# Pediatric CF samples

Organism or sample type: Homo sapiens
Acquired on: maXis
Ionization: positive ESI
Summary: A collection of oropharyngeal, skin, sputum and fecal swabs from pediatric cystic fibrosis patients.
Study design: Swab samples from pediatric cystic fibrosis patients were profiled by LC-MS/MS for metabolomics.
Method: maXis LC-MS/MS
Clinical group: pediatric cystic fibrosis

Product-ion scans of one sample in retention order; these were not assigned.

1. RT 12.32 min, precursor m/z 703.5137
strong (>30%): 365.134 703.513
medium (5-30%): 226.950 591.393 701.534
weak (<5%): 366.146 479.256 184.070 701.477 157.119

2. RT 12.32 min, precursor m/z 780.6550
strong (>30%): 255.230
medium (5-30%): 780.648 184.070 777.615 146.978 315.290 137.127 226.947 283.259 778.590

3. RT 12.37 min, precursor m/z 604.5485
strong (>30%): 255.230
medium (5-30%): 365.143 256.229 319.164 144.087 473.432 195.092 602.526 233.110 601.440

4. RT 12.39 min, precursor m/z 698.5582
strong (>30%): 698.560 253.065 560.497 181.046
medium (5-30%): 696.538 561.511 695.479 207.064 695.226 271.078

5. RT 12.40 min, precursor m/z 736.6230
strong (>30%): 255.230
medium (5-30%): 184.070 241.211 226.953 256.226 189.123 283.260 734.571 337.098 231.986

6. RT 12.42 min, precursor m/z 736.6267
strong (>30%): 255.229
medium (5-30%): 184.069 226.948 283.265 734.594 256.234 736.624 387.260
weak (<5%): 595.490 277.191

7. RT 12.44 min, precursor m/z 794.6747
strong (>30%): 283.261 792.591
medium (5-30%): 284.262 184.070 115.092 181.048 348.152 481.365 485.280 216.920

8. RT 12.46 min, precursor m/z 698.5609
strong (>30%): 698.566 253.066 181.045 209.076
medium (5-30%): 695.554 90.989 696.523 337.103 627.487 283.276

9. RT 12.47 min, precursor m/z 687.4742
strong (>30%): 685.430 687.473
medium (5-30%): 273.182 505.328 228.816 467.315 467.810 679.464 157.117 447.290

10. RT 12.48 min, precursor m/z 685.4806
strong (>30%): 175.131 621.408 117.088 447.291 683.523 157.118 233.173 157.097 563.374 505.341

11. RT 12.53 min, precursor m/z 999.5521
strong (>30%): 337.102
medium (5-30%): 338.106 685.436
weak (<5%): 686.436 339.105

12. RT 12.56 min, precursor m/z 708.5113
strong (>30%): 365.133 607.386 551.325 663.453
medium (5-30%): 495.262 366.138 608.391 664.455 552.328
weak (<5%): 553.343

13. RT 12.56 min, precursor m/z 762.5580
strong (>30%): 184.071
medium (5-30%): 445.232 100.106 97.071 185.074 664.465 663.449 321.277 447.233 177.117

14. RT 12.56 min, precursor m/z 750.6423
strong (>30%): 283.260 284.265
medium (5-30%): 750.649 269.252 117.086 255.231 157.105 147.119 262.251 87.087

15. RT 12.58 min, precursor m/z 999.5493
strong (>30%): 337.102
medium (5-30%): 338.105 685.432
weak (<5%): 686.436

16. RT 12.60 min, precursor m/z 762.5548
strong (>30%): 184.070
medium (5-30%): 100.107 226.951 607.380 663.457 759.574 185.073 627.429 758.564 133.083

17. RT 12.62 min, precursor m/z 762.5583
strong (>30%): 184.071
medium (5-30%): 445.236 100.106 760.589 97.071 226.950 353.897 607.358 337.105 352.893

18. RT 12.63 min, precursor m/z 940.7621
strong (>30%): 283.260 940.761
medium (5-30%): 315.286 362.926 113.149 127.146 284.262 381.184 167.051 285.262

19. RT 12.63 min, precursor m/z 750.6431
strong (>30%): 283.259
medium (5-30%): 284.264 269.246 187.144 337.106 685.444 228.199 747.618 748.556 236.064

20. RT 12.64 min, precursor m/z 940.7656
strong (>30%): 283.259 940.763
medium (5-30%): 284.266 226.949 315.289 327.285 177.107 474.140 232.176 430.913

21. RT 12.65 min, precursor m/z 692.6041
strong (>30%): 255.230 690.563
medium (5-30%): 216.922 448.295 365.139 115.069 689.486 179.095 517.669 625.500

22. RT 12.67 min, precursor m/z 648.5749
strong (>30%): 337.102
medium (5-30%): 255.231 338.105

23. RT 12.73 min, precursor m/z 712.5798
strong (>30%): 712.572 317.204
medium (5-30%): 367.138 366.138 226.948 402.228 365.129 255.227 552.346 642.436

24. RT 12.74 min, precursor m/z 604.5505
strong (>30%): 255.229
medium (5-30%): 256.234 291.190 337.103 365.129 201.159
weak (<5%): 365.174 243.221 284.266 285.033

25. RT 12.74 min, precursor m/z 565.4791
strong (>30%): 565.483
medium (5-30%): 158.964 226.951 90.970 159.062 311.258 337.103 95.085 157.113 256.901

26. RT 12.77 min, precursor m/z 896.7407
strong (>30%): 283.260
medium (5-30%): 896.737
weak (<5%): 175.126 183.206 205.147 284.260 352.906 181.190 316.304 99.113

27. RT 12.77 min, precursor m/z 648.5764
strong (>30%): 337.102
medium (5-30%): 255.228 338.107

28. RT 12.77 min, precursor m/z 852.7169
strong (>30%): 283.260 852.711
medium (5-30%): 284.264 413.372 133.080 850.703 118.118 782.569 337.102 849.725

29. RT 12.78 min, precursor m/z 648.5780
strong (>30%): 337.103
medium (5-30%): 338.107 255.228
weak (<5%): 256.233

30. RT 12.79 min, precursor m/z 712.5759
strong (>30%): 712.582 401.230 366.134
medium (5-30%): 709.563 219.205 552.327 402.237 365.140 219.056 367.140
